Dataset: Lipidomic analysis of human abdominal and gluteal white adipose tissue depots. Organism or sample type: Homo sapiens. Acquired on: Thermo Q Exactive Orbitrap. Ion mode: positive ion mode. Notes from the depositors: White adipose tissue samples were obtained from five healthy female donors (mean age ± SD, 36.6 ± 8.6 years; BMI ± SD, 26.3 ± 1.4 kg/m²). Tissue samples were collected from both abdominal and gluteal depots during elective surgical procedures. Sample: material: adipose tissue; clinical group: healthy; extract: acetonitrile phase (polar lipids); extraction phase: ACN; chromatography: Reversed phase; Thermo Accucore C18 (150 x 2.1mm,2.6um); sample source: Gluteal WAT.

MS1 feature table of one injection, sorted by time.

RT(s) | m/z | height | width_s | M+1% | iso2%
478 | 730.5244 | 3.8e4 | 16 | - | -
481 | 337.2358 | 5.4e4 | 88 | - | -
481 | 526.8656 | 4.6e4 | 27 | - | -
484 | 808.5142 | 4.2e5 | 11 | 47 | -
484 | 870.6022 | 1.8e5 | 11 | 50 | -
484 | 516.3926 | 5.6e4 | 19 | - | -
484 | 666.4537 | 5.4e4 | 16 | - | -
484 | 432.3330 | 4.9e4 | 51 | - | -
486 | 490.4034 | 5.6e5 | 16 | 29 | -
486 | 854.5710 | 3.6e5 | 11 | 54 | -
486 | 805.5590 | 2.4e5 | 29 | - | -
486 | 852.5619 | 1.5e5 | 8 | - | -
486 | 545.3828 | 1.2e5 | 24 | - | -
486 | 568.4586 | 6.8e4 | 19 | - | -
486 | 513.3896 | 6.1e4 | 11 | - | -
486 | 558.4741 | 5.4e4 | 16 | - | -
486 | 557.4458 | 4.7e4 | 56 | - | -
489 | 625.5208 | 5.1e5 | 11 | 41 | -
489 | 355.2849 | 5.1e5 | 27 | 22 | -
489 | 885.5508 | 4.5e5 | 13 | 53 | -
489 | 599.5052 | 4.1e5 | 8 | - | -
489 | 881.5169 | 4.1e5 | 11 | 54 | -
489 | 929.5147 | 3.4e5 | 11 | 50 | -
489 | 859.5350 | 3.2e5 | 11 | 53 | -
489 | 530.4429 | 2.6e5 | 16 | 34 | -
489 | 903.5034 | 2.0e5 | 11 | - | -
489 | 751.4160 | 6.6e4 | 62 | - | -
489 | 911.6605 | 5.8e4 | 13 | - | -
489 | 285.2988 | 4.4e4 | 13 | - | -
492 | 686.1836 | 1.5e5 | 13 | 70 | -
492 | 562.5684 | 7.7e4 | 11 | - | -
492 | 295.2126 | 4.6e4 | 83 | - | -
494 | 762.5454 | 1.8e5 | 21 | 50 | -
494 | 834.5307 | 1.1e5 | 13 | 64 | -
494 | 504.3222 | 4.0e4 | 24 | - | -
497 | 734.4985 | 3.3e5 | 13 | 42 | -
497 | 766.5412 | 1.4e5 | 13 | - | -
497 | 355.0705 | 6.5e4 | 16 | - | -
500 | 467.3178 | 3.6e5 | 13 | 25 | -
500 | 878.5733 | 3.1e5 | 21 | 56 | -
500 | 784.5144 | 3.1e5 | 13 | 43 | -
500 | 462.3625 | 2.7e5 | 16 | 22 | -
500 | 445.3360 | 1.3e5 | 13 | - | -
500 | 601.5232 | 1.1e5 | 37 | - | -
500 | 654.2487 | 8.7e4 | 11 | - | -
500 | 853.5621 | 8.6e4 | 24 | - | -
500 | 883.5288 | 7.8e4 | 13 | - | -
500 | 453.3440 | 4.2e4 | 27 | - | -
502 | 520.4374 | 5.8e4 | 16 | - | -
505 | 765.5143 | 1.2e5 | 13 | - | -
505 | 776.5799 | 7.6e4 | 21 | - | -
505 | 283.2271 | 4.5e4 | 16 | - | -
508 | 726.5056 | 1.9e5 | 13 | 50 | -
508 | 514.8775 | 5.5e4 | 62 | - | -
510 | 576.4668 | 4.6e5 | 19 | 36 | -
510 | 569.3649 | 2.7e5 | 19 | 41 | -
510 | 802.5372 | 2.2e5 | 16 | - | -
510 | 738.5448 | 2.2e5 | 16 | 34 | -
510 | 791.5300 | 1.9e5 | 13 | - | -
510 | 742.5396 | 1.6e5 | 21 | 48 | -
510 | 497.3617 | 9.6e4 | 43 | - | -
510 | 475.3796 | 8.1e4 | 37 | - | -
510 | 821.5114 | 5.9e4 | 11 | - | -
510 | 688.5236 | 5.1e4 | 19 | - | -
513 | 569.3860 | 4.0e5 | 16 | 36 | -
513 | 978.8346 | 3.3e5 | 11 | 62 | -
513 | 971.7325 | 2.8e5 | 11 | - | -
513 | 782.4975 | 2.6e5 | 13 | 60 | -
513 | 564.4303 | 2.6e5 | 16 | 40 | -
513 | 546.4894 | 2.1e5 | 45 | 45 | -
513 | 585.3597 | 1.1e5 | 13 | - | -
513 | 856.5869 | 1.1e5 | 19 | - | -
513 | 592.4613 | 9.4e4 | 11 | - | -
513 | 378.9014 | 6.2e4 | 187 | - | -
513 | 402.3585 | 5.8e4 | 54 | - | -
513 | 252.2173 | 5.6e4 | 16 | - | -
513 | 505.8927 | 5.3e4 | 59 | - | -
516 | 279.1807 | 6.5e4 | 225 | - | -
516 | 257.1370 | 6.3e4 | 123 | - | -
516 | 412.8540 | 6.0e4 | 192 | - | -
518 | 579.4274 | 5.6e4 | 120 | - | -
518 | 376.2704 | 5.4e4 | 80 | - | -
521 | 752.5215 | 5.0e5 | 24 | 44 | -
521 | 788.5634 | 1.3e5 | 16 | - | -
521 | 764.5593 | 1.1e5 | 13 | - | -
521 | 270.9782 | 1.1e5 | 304 | - | -
521 | 281.1747 | 7.2e4 | 238 | - | -
521 | 820.5100 | 6.8e4 | 19 | - | -
524 | 828.5528 | 3.0e5 | 22 | 47 | -
524 | 792.5805 | 2.2e5 | 8 | - | -
524 | 339.2899 | 2.1e5 | 19 | - | -
524 | 425.2158 | 1.7e5 | 425 | - | -
524 | 846.5246 | 1.1e5 | 13 | - | -
524 | 874.5586 | 7.4e4 | 13 | - | -
524 | 830.4947 | 7.0e4 | 11 | - | -
524 | 530.4423 | 6.9e4 | 51 | - | -
524 | 450.3584 | 5.4e4 | 19 | - | -
524 | 719.8556 | 5.1e4 | 38 | - | -
524 | 270.3160 | 5.1e4 | 13 | - | -
526 | 494.5671 | 2.3e5 | 19 | 34 | -
526 | 738.5086 | 1.9e5 | 8 | - | -
526 | 808.5160 | 1.4e5 | 35 | 50 | -
526 | 727.5777 | 1.1e5 | 19 | - | -
526 | 479.2628 | 5.9e4 | 110 | - | -
526 | 291.1952 | 5.0e4 | 43 | - | -
529 | 810.5296 | 2.8e5 | 13 | 46 | -
529 | 698.5008 | 1.2e5 | 13 | - | -
529 | 538.5575 | 6.7e4 | 32 | - | -
529 | 383.3317 | 5.4e4 | 19 | - | -
529 | 558.8586 | 4.8e4 | 29 | - | -
532 | 301.1417 | 5.5e5 | 241 | - | -
532 | 742.5635 | 3.6e5 | 11 | - | -
532 | 417.3782 | 6.0e4 | 35 | - | -
532 | 750.5443 | 5.5e4 | 11 | - | -
532 | 424.2034 | 5.1e4 | 107 | - | -
535 | 409.3111 | 2.8e5 | 11 | - | -
535 | 481.4741 | 1.1e5 | 21 | - | -
535 | 511.3778 | 7.4e4 | 13 | - | -
535 | 361.2736 | 7.2e4 | 11 | - | -
535 | 432.3328 | 5.3e4 | 35 | - | -
537 | 677.5609 | 4.7e5 | 16 | 44 | -
537 | 417.3466 | 6.7e4 | 118 | - | -
537 | 870.5253 | 6.4e4 | 11 | - | -
537 | 452.2349 | 5.5e4 | 110 | - | -
537 | 725.5220 | 5.0e4 | 35 | - | -
537 | 498.8053 | 4.5e4 | 19 | - | -
540 | 804.5525 | 4.2e5 | 37 | - | -
540 | 714.5082 | 1.8e5 | 13 | - | -
540 | 299.1108 | 1.5e5 | 246 | - | -
540 | 422.8827 | 9.9e4 | 283 | - | -
540 | 317.1157 | 7.1e4 | 123 | - | -
540 | 385.1548 | 6.5e4 | 126 | - | -
540 | 375.8449 | 5.5e4 | 56 | - | -
540 | 287.1491 | 5.3e4 | 88 | - | -
540 | 505.3525 | 4.9e4 | 21 | - | -
540 | 340.9323 | 4.5e4 | 46 | - | -
543 | 813.5463 | 7.4e4 | 19 | - | -
543 | 311.2573 | 6.7e4 | 145 | - | -
543 | 782.4929 | 6.2e4 | 16 | - | -
543 | 337.2357 | 5.9e4 | 64 | - | -
545 | 267.1722 | 9.1e4 | 371 | - | -
545 | 268.2124 | 8.5e4 | 371 | - | -
545 | 689.4982 | 7.3e4 | 29 | - | -
545 | 651.3365 | 5.3e4 | 43 | - | -
548 | 711.5427 | 5.2e5 | 16 | 43 | -
548 | 294.9396 | 1.6e5 | 288 | - | -
548 | 721.5867 | 9.6e4 | 11 | - | -
548 | 336.1294 | 8.7e4 | 235 | - | -
548 | 256.9627 | 5.7e4 | 155 | - | -
548 | 560.8735 | 5.6e4 | 27 | - | -
548 | 557.4153 | 5.6e4 | 16 | - | -
548 | 292.8640 | 5.1e4 | 13 | - | -
548 | 408.9198 | 5.0e4 | 40 | - | -
551 | 764.5250 | 2.4e5 | 16 | 48 | -
551 | 774.5285 | 1.2e5 | 11 | - | -
551 | 302.1450 | 1.1e5 | 358 | - | -
551 | 702.8651 | 8.9e4 | 211 | - | -
551 | 349.0608 | 5.7e4 | 54 | - | -
551 | 614.8196 | 4.3e4 | 19 | - | -
553 | 337.2742 | 5.8e4 | 11 | - | -
553 | 628.4986 | 5.7e4 | 168 | - | -
556 | 880.5926 | 5.2e5 | 11 | 48 | -
556 | 738.5090 | 4.5e5 | 11 | 43 | -
556 | 858.5271 | 4.4e5 | 13 | 54 | -
556 | 880.5095 | 2.2e5 | 11 | - | -
556 | 786.6010 | 9.0e4 | 30 | - | -
559 | 715.5768 | 2.3e5 | 21 | 33 | -
559 | 822.6024 | 2.0e5 | 14 | 47 | -
559 | 342.3738 | 6.7e4 | 222 | - | -
561 | 714.5446 | 4.5e5 | 32 | 41 | -
561 | 794.5704 | 4.0e5 | 27 | 49 | -
561 | 854.5699 | 3.3e5 | 14 | 55 | -
561 | 740.5240 | 2.5e5 | 27 | - | -
561 | 719.5716 | 1.9e5 | 14 | - | -
561 | 955.7586 | 1.8e5 | 145 | - | -
561 | 688.5277 | 1.5e5 | 32 | - | -
561 | 858.6022 | 1.4e5 | 16 | - | -
561 | 449.3611 | 1.2e5 | 13 | - | -
561 | 951.8059 | 9.5e4 | 11 | - | -
561 | 571.4617 | 7.7e4 | 244 | - | -
561 | 654.5691 | 7.6e4 | 67 | - | -
561 | 268.1995 | 6.3e4 | 190 | - | -
561 | 615.4884 | 6.0e4 | 29 | - | -
561 | 682.5996 | 5.9e4 | 139 | - | -
561 | 285.2986 | 5.5e4 | 27 | - | -
561 | 287.1490 | 5.0e4 | 16 | - | -
564 | 999.5175 | 5.3e5 | 11 | 68 | -
564 | 1067.5051 | 3.0e5 | 11 | - | -
564 | 640.5885 | 2.6e5 | 16 | 45 | -
564 | 1016.5077 | 2.2e5 | 11 | - | -
564 | 989.4885 | 2.0e5 | 11 | - | -
564 | 1051.4810 | 1.4e5 | 11 | - | -
564 | 432.2815 | 9.0e4 | 379 | - | -
564 | 831.5693 | 8.6e4 | 11 | - | -
564 | 308.2802 | 7.7e4 | 188 | - | -
564 | 864.7659 | 7.4e4 | 30 | - | -
564 | 390.3225 | 6.7e4 | 86 | - | -
564 | 656.5839 | 6.7e4 | 220 | - | -
564 | 338.3422 | 6.2e4 | 19 | - | -
564 | 341.2329 | 5.6e4 | 49 | - | -
564 | 432.3330 | 5.2e4 | 19 | - | -
567 | 558.4740 | 4.6e5 | 16 | 37 | -
567 | 383.3161 | 2.8e5 | 14 | - | -
567 | 363.3110 | 7.2e4 | 78 | - | -
567 | 866.7811 | 6.3e4 | 16 | - | -
567 | 301.2936 | 5.6e4 | 16 | - | -
567 | 584.3806 | 5.4e4 | 30 | - | -
569 | 592.4585 | 5.2e5 | 11 | - | -
569 | 585.3564 | 3.2e5 | 11 | - | -
569 | 828.4750 | 1.8e5 | 11 | - | -
569 | 561.3649 | 7.6e4 | 67 | - | -
569 | 273.1854 | 6.9e4 | 206 | - | -
569 | 586.5422 | 6.6e4 | 169 | - | -
569 | 315.2537 | 6.5e4 | 62 | - | -
569 | 252.9976 | 6.1e4 | 32 | - | -
572 | 786.5424 | 5.9e5 | 25 | 51 | -
572 | 806.4933 | 3.5e5 | 14 | 46 | -
572 | 577.5201 | 1.7e5 | 19 | - | -
572 | 717.5625 | 1.2e5 | 35 | - | -
572 | 270.2797 | 1.1e5 | 38 | - | -
572 | 356.9100 | 9.0e4 | 11 | - | -
572 | 439.1511 | 7.6e4 | 11 | - | -
572 | 359.2054 | 6.9e4 | 11 | - | -
572 | 257.1905 | 6.6e4 | 73 | - | -
572 | 438.3494 | 6.4e4 | 11 | - | -
572 | 401.2181 | 6.1e4 | 11 | - | -
572 | 509.3257 | 5.9e4 | 22 | - | -
572 | 362.2907 | 5.8e4 | 195 | - | -
575 | 856.5088 | 3.2e5 | 14 | - | -
575 | 372.1367 | 1.1e5 | 371 | - | -
575 | 674.4125 | 8.5e4 | 105 | - | -
575 | 787.6046 | 7.9e4 | 30 | - | -
575 | 261.1118 | 7.0e4 | 222 | - | -
578 | 860.5422 | 2.2e5 | 11 | - | -
578 | 505.8649 | 9.1e4 | 11 | - | -
578 | 257.1370 | 6.1e4 | 11 | - | -
580 | 850.7871 | 9.4e4 | 105 | - | -
580 | 675.4147 | 9.2e4 | 11 | - | -
583 | 862.6255 | 5.0e5 | 13 | 51 | -
583 | 808.6637 | 2.2e5 | 16 | - | -
583 | 277.1288 | 1.3e5 | 361 | - | -
583 | 376.3064 | 1.3e5 | 258 | - | -
583 | 314.1474 | 1.0e5 | 342 | - | -
586 | 898.5543 | 4.3e5 | 19 | 49 | -
586 | 854.4895 | 3.6e5 | 13 | - | -
586 | 603.5355 | 3.5e5 | 16 | - | -
586 | 846.5421 | 3.5e5 | 11 | - | -
586 | 814.5727 | 2.7e5 | 13 | - | -
586 | 702.5396 | 2.5e5 | 22 | - | -
586 | 818.0593 | 2.2e5 | 11 | - | -
586 | 922.4791 | 1.8e5 | 35 | - | -
588 | 889.5291 | 6.0e5 | 14 | 42 | -
588 | 755.0376 | 4.4e5 | 14 | - | -
588 | 754.0585 | 4.0e5 | 24 | - | -
588 | 769.0526 | 3.8e5 | 11 | - | -
588 | 940.5278 | 3.8e5 | 14 | 37 | -
588 | 739.5972 | 3.3e5 | 14 | - | -
588 | 727.0389 | 3.1e5 | 11 | - | -
588 | 862.5059 | 2.6e5 | 14 | 46 | -
588 | 778.0622 | 2.4e5 | 14 | - | -
588 | 612.5575 | 1.2e5 | 38 | - | -
588 | 285.2065 | 1.1e5 | 401 | - | -
588 | 270.2145 | 8.8e4 | 24 | - | -
588 | 353.2690 | 7.2e4 | 78 | - | -
591 | 732.5015 | 5.5e5 | 14 | - | -
591 | 861.5318 | 5.4e5 | 16 | - | -
591 | 510.4891 | 2.9e5 | 11 | - | -
591 | 929.5192 | 2.7e5 | 14 | - | -
591 | 828.6152 | 2.5e5 | 11 | - | -
591 | 812.4935 | 2.3e5 | 11 | - | -
591 | 856.5814 | 2.2e5 | 16 | - | -
591 | 845.5065 | 1.9e5 | 11 | - | -
591 | 776.5498 | 1.4e5 | 19 | - | -
591 | 852.5036 | 1.3e5 | 14 | - | -
591 | 330.2643 | 1.0e5 | 70 | - | -
591 | 299.2221 | 7.5e4 | 86 | - | -
591 | 319.2849 | 7.4e4 | 238 | - | -
594 | 385.3469 | 3.1e5 | 13 | - | -
594 | 779.5778 | 2.8e5 | 27 | - | -
594 | 770.5982 | 1.4e5 | 11 | - | -
594 | 265.1804 | 9.3e4 | 423 | - | -
597 | 956.7610 | 1.2e5 | 92 | - | -
599 | 891.5464 | 3.4e5 | 14 | 55 | -
599 | 785.6639 | 3.4e5 | 13 | - | -
599 | 942.5433 | 2.7e5 | 14 | - | -
599 | 824.5429 | 2.3e5 | 11 | - | -
599 | 757.0538 | 2.2e5 | 14 | - | -
599 | 659.9837 | 1.3e5 | 16 | - | -
602 | 864.5169 | 5.7e5 | 13 | - | -
602 | 806.0604 | 5.6e5 | 24 | 46 | -
602 | 984.5142 | 5.3e5 | 13 | 37 | -
602 | 1160.3325 | 3.5e5 | 16 | - | -
602 | 771.0660 | 3.5e5 | 13 | - | -
602 | 757.8989 | 2.6e5 | 16 | - | -
602 | 1172.3394 | 2.1e5 | 16 | - | -
602 | 1052.5007 | 1.9e5 | 13 | - | -
602 | 398.7620 | 1.2e5 | 11 | - | -
602 | 339.2895 | 1.1e5 | 57 | - | -
602 | 460.3644 | 9.5e4 | 27 | - | -
605 | 1159.8360 | 5.8e5 | 19 | - | -
605 | 780.4769 | 4.5e5 | 16 | - | -
605 | 900.5043 | 4.2e5 | 16 | 57 | -
605 | 780.6275 | 4.0e5 | 19 | 53 | -
605 | 780.4936 | 3.7e5 | 8 | - | -
605 | 878.5213 | 3.4e5 | 16 | 44 | -
605 | 710.5146 | 3.2e5 | 11 | - | -
605 | 906.5010 | 2.0e5 | 13 | - | -
605 | 523.6013 | 1.9e5 | 16 | - | -
605 | 933.5171 | 1.8e5 | 19 | - | -
605 | 843.5239 | 1.3e5 | 11 | - | -
605 | 852.0208 | 1.1e5 | 13 | - | -
605 | 267.1721 | 1.1e5 | 41 | - | -
605 | 287.1488 | 1.0e5 | 16 | - | -
605 | 702.5664 | 9.4e4 | 22 | - | -
605 | 586.5401 | 8.0e4 | 16 | - | -
607 | 784.4870 | 3.6e5 | 19 | - | -
607 | 522.5984 | 3.3e5 | 22 | - | -
607 | 476.3296 | 1.1e5 | 57 | - | -
607 | 420.3195 | 1.1e5 | 22 | - | -
607 | 363.2282 | 9.8e4 | 35 | - | -
607 | 656.5837 | 9.8e4 | 43 | - | -
607 | 628.4991 | 9.0e4 | 22 | - | -
607 | 325.2379 | 8.0e4 | 19 | - | -
610 | 998.2890 | 5.5e5 | 8 | 97 | 96
610 | 776.5445 | 3.3e5 | 16 | 66 | -
610 | 818.5675 | 2.7e5 | 35 | - | -
610 | 974.4852 | 1.2e5 | 11 | - | -
610 | 415.2729 | 1.2e5 | 35 | - | -
613 | 756.5912 | 2.6e5 | 16 | - | -
613 | 736.5314 | 2.4e5 | 22 | 48 | -
613 | 519.4395 | 1.6e5 | 33 | - | -
613 | 488.8731 | 1.3e5 | 46 | - | -
613 | 432.2812 | 1.1e5 | 24 | - | -
613 | 269.2479 | 9.9e4 | 19 | - | -
613 | 389.2546 | 9.8e4 | 35 | - | -
613 | 394.3018 | 9.8e4 | 35 | - | -
613 | 252.1889 | 9.3e4 | 22 | - | -
613 | 433.3325 | 9.0e4 | 40 | - | -
613 | 270.2794 | 8.1e4 | 30 | - | -
615 | 537.3566 | 1.3e5 | 57 | - | -
615 | 379.9170 | 1.2e5 | 30 | - | -
615 | 324.2172 | 1.0e5 | 16 | - | -
615 | 351.0996 | 1.0e5 | 16 | - | -
615 | 556.8608 | 9.9e4 | 35 | - | -
615 | 464.3744 | 9.7e4 | 62 | - | -
618 | 764.5203 | 3.5e5 | 16 | 42 | -
618 | 906.6081 | 2.3e5 | 11 | - | -
618 | 439.3148 | 1.3e5 | 43 | - | -
618 | 552.1975 | 8.2e4 | 13 | - | -
618 | 275.2583 | 8.0e4 | 16 | - | -
621 | 778.0741 | 3.9e5 | 14 | 147 | -
621 | 833.5889 | 3.5e5 | 27 | - | -
621 | 760.4886 | 2.5e5 | 16 | - | -
621 | 792.6661 | 1.9e5 | 11 | - | -
621 | 822.6007 | 1.9e5 | 30 | - | -
621 | 785.0564 | 1.9e5 | 14 | - | -
621 | 899.5560 | 1.1e5 | 16 | - | -
621 | 270.9780 | 9.8e4 | 30 | - | -
621 | 342.3733 | 9.2e4 | 22 | - | -
621 | 571.4619 | 8.9e4 | 30 | - | -
624 | 782.0777 | 5.7e5 | 11 | 52 | -
624 | 776.0986 | 5.6e5 | 14 | - | -
624 | 860.5717 | 5.3e5 | 14 | 55 | -
624 | 804.5282 | 5.2e5 | 11 | 51 | -
624 | 791.0810 | 4.7e5 | 11 | - | -
624 | 911.5709 | 4.1e5 | 16 | 46 | -
624 | 531.4878 | 3.2e5 | 11 | - | -
624 | 804.5905 | 2.3e5 | 16 | - | -
624 | 882.5597 | 2.2e5 | 19 | - | -
624 | 764.6044 | 2.1e5 | 11 | 106 | -
624 | 798.0659 | 1.5e5 | 11 | - | -
624 | 640.8965 | 1.1e5 | 27 | - | -
624 | 469.3937 | 1.0e5 | 57 | - | -
624 | 895.5467 | 1.0e5 | 14 | - | -
626 | 429.3735 | 4.3e5 | 14 | - | -
626 | 751.6032 | 2.7e5 | 16 | - | -
626 | 862.5561 | 2.4e5 | 11 | - | -
626 | 924.5300 | 1.8e5 | 16 | - | -
626 | 979.5593 | 1.3e5 | 11 | - | -
626 | 371.3273 | 1.2e5 | 242 | - | -
626 | 716.4948 | 1.1e5 | 11 | - | -
626 | 515.8925 | 9.5e4 | 35 | - | -
626 | 388.3425 | 8.4e4 | 46 | - | -
629 | 819.5699 | 1.7e5 | 46 | - | -
629 | 802.5586 | 1.4e5 | 11 | - | -
629 | 850.7871 | 1.3e5 | 25 | - | -
629 | 823.6027 | 1.2e5 | 24 | - | -
629 | 370.1290 | 1.0e5 | 151 | - | -
629 | 436.8711 | 9.9e4 | 38 | - | -
629 | 493.1231 | 6.6e4 | 16 | - | -
629 | 277.2165 | 6.4e4 | 22 | - | -
632 | 473.3999 | 4.7e5 | 13 | - | -
632 | 447.9046 | 1.8e5 | 30 | - | -
632 | 368.8832 | 1.4e5 | 54 | - | -
632 | 352.2463 | 1.3e5 | 38 | - | -
632 | 259.1327 | 9.8e4 | 46 | - | -
632 | 408.2303 | 9.5e4 | 38 | - | -
632 | 302.1447 | 9.4e4 | 27 | - | -
632 | 531.4423 | 8.6e4 | 24 | - | -
634 | 518.4578 | 5.5e5 | 13 | 45 | -
